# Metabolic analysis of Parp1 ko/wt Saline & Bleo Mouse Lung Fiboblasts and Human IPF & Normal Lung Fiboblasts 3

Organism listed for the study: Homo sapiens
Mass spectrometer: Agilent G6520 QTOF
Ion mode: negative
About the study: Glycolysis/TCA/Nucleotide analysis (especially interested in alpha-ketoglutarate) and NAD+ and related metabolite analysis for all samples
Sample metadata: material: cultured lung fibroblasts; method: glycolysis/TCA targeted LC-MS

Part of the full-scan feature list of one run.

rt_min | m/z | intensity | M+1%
0.25 | 171.135 | 1.4e3 | -
0.41 | 435.082 | 1.2e3 | -
0.56 | 284.264 | 1.7e3 | -
0.73 | 263.052 | 1.3e3 | -
0.76 | 983.996 | 2.0e3 | -
0.93 | 284.266 | 1.4e3 | -
0.93 | 116.972 | 1.2e3 | -
1.03 | 253.219 | 1.1e3 | -
1.08 | 235.180 | 1.1e3 | -
1.14 | 208.070 | 1.1e3 | -
1.16 | 258.921 | 1.9e3 | -
1.16 | 208.073 | 1.2e3 | -
1.19 | 241.216 | 1.3e3 | -
1.23 | 210.932 | 1.8e3 | -
1.26 | 253.215 | 1.1e3 | -
1.38 | 171.136 | 1.5e3 | -
1.38 | 284.268 | 1.2e3 | -
1.38 | 263.055 | 1.2e3 | -
1.41 | 208.069 | 1.4e3 | -
1.43 | 807.990 | 1.5e3 | -
1.61 | 116.971 | 1.2e3 | -
1.64 | 284.264 | 1.3e3 | -
1.66 | 242.175 | 5.0e3 | 13
1.67 | 404.305 | 1.2e3 | -
1.69 | 409.310 | 1.6e3 | -
1.71 | 208.071 | 1.3e3 | -
1.77 | 325.018 | 1.3e3 | -
1.79 | 232.923 | 1.8e3 | -
1.79 | 176.044 | 1.7e3 | -
1.79 | 345.087 | 1.3e3 | -
1.81 | 210.930 | 1.8e3 | -
1.84 | 193.053 | 2.0e3 | -
1.84 | 248.042 | 1.5e3 | -
1.89 | 437.301 | 1.7e3 | -
1.89 | 1062.018 | 1.7e3 | -
1.91 | 599.527 | 3.0e3 | 45
1.91 | 571.494 | 1.9e3 | 39
1.96 | 627.559 | 1.5e3 | 51
2.01 | 703.561 | 1.3e3 | -
2.04 | 224.026 | 1.2e3 | -
2.07 | 402.312 | 3.5e3 | 28
2.07 | 421.154 | 1.4e3 | -
2.09 | 242.175 | 6.8e3 | -
2.11 | 253.091 | 1.5e3 | -
2.12 | 426.357 | 5.5e3 | 34
2.12 | 157.122 | 5.2e3 | -
2.12 | 366.334 | 1.7e3 | -
2.14 | 461.345 | 1.4e3 | -
2.14 | 243.178 | 1.2e3 | -
2.15 | 417.320 | 4.8e3 | 33
2.17 | 336.326 | 8.5e3 | -
2.19 | 241.216 | 1.2e3 | -
2.20 | 404.302 | 1.1e3 | -
2.24 | 176.042 | 1.1e3 | -
2.25 | 337.329 | 2.2e3 | -
2.29 | 59.014 | 4.3e3 | -
2.32 | 205.159 | 1.5e3 | -
2.34 | 121.031 | 1.2e3 | -
2.37 | 239.059 | 2.1e4 | 23
2.37 | 223.027 | 1.4e4 | 21
2.37 | 313.077 | 1.4e4 | 30
2.37 | 297.046 | 4.2e3 | 34
2.37 | 149.009 | 3.3e3 | -
2.39 | 165.040 | 1.5e4 | 17
2.39 | 91.021 | 3.4e3 | -
2.39 | 176.989 | 1.2e3 | -
2.40 | 1040.038 | 6.2e4 | -
2.40 | 807.988 | 2.3e3 | -
2.40 | 840.003 | 1.2e3 | -
2.40 | 121.035 | 1.2e3 | -
2.40 | 262.064 | 1.1e3 | -
2.42 | 221.154 | 2.2e3 | -
2.44 | 390.826 | 1.1e3 | -
2.45 | 404.306 | 1.3e3 | -
2.47 | 393.275 | 2.5e3 | 25
2.49 | 437.300 | 1.8e3 | -
2.49 | 151.054 | 1.8e3 | -
2.49 | 116.971 | 1.4e3 | -
2.49 | 388.831 | 1.3e3 | -
2.49 | 372.303 | 1.3e3 | -
2.49 | 897.018 | 1.3e3 | -
2.50 | 581.956 | 4.0e3 | 16
2.50 | 715.972 | 2.7e3 | 16
2.50 | 1005.969 | 2.3e3 | 29
2.50 | 693.970 | 2.0e3 | -
2.50 | 183.005 | 1.3e3 | -
2.52 | 119.035 | 2.8e5 | 7
2.52 | 966.995 | 2.0e4 | 23
2.52 | 727.992 | 1.6e4 | 15
2.52 | 247.040 | 5.8e3 | -
2.52 | 827.985 | 5.0e3 | 19
2.52 | 1033.987 | 2.3e3 | -
2.52 | 249.034 | 2.2e3 | -
2.52 | 150.933 | 1.9e3 | -
2.52 | 768.531 | 1.6e3 | 47
2.52 | 357.930 | 1.3e3 | -
2.52 | 796.021 | 1.2e3 | -
2.52 | 884.006 | 1.2e3 | -
2.52 | 152.930 | 1.1e3 | -
2.52 | 469.943 | 1.1e3 | -
